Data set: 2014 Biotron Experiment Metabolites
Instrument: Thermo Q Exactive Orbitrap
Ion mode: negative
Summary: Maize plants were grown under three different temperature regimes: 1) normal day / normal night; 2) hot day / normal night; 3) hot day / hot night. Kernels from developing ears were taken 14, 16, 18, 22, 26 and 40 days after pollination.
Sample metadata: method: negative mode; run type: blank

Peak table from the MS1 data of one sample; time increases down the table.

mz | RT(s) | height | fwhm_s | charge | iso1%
264.9343 | 1014 | 1.7e4 | 18 | - | -
178.8429 | 1014 | 1.6e4 | 7 | - | -
100.9606 | 1015 | 1.3e5 | 4 | - | -
154.9958 | 1015 | 4.4e4 | 24 | - | -
98.9553 | 1015 | 1.2e5 | 5 | - | -
788.5816 | 1015 | 3.5e4 | 144 | - | -
784.5098 | 1015 | 2.0e4 | 5 | - | -
112.0402 | 1015 | 1.7e4 | 23 | - | -
815.6079 | 1015 | 8.0e4 | 12 | - | -
716.5243 | 1015 | 7.3e4 | 23 | 1 | 47
344.9782 | 1015 | 4.0e4 | 85 | - | -
130.9924 | 1015 | 3.7e4 | 69 | - | -
176.8432 | 1015 | 2.1e4 | 23 | - | -
145.9415 | 1015 | 2.0e4 | 4 | - | -
94.9945 | 1015 | 1.9e4 | 20 | - | -
740.5184 | 1015 | 1.7e4 | 6 | - | -
87.0082 | 1016 | 1.1e5 | 32 | - | -
142.9960 | 1016 | 7.9e4 | 163 | - | -
517.3723 | 1016 | 2.6e4 | 24 | - | -
115.0034 | 1016 | 2.1e4 | 13 | - | -
925.6618 | 1016 | 1.9e4 | 11 | - | -
197.0290 | 1016 | 2.4e4 | 13 | - | -
603.1652 | 1016 | 2.3e4 | 9 | - | -
119.9469 | 1016 | 2.0e4 | 13 | - | -
92.9275 | 1016 | 1.7e4 | 9 | - | -
339.1993 | 1016 | 1.7e4 | 2 | - | -
562.8972 | 1016 | 1.5e4 | 8 | - | -
313.2385 | 1016 | 1.5e4 | 7 | - | -
140.9861 | 1016 | 1.8e5 | 12 | - | -
194.9883 | 1016 | 1.2e5 | 81 | - | -
900.5919 | 1016 | 7.2e4 | 89 | - | -
805.5773 | 1016 | 5.0e4 | 158 | - | -
212.9787 | 1016 | 3.7e4 | 35 | - | -
125.0242 | 1016 | 2.1e4 | 8 | - | -
142.9816 | 1017 | 1.9e5 | 6 | - | -
814.6035 | 1017 | 1.4e5 | 12 | - | -
926.3803 | 1017 | 6.3e4 | 74 | - | -
845.6121 | 1017 | 4.9e4 | 73 | - | -
264.0722 | 1017 | 4.7e4 | 39 | - | -
189.9313 | 1017 | 2.8e4 | 19 | - | -
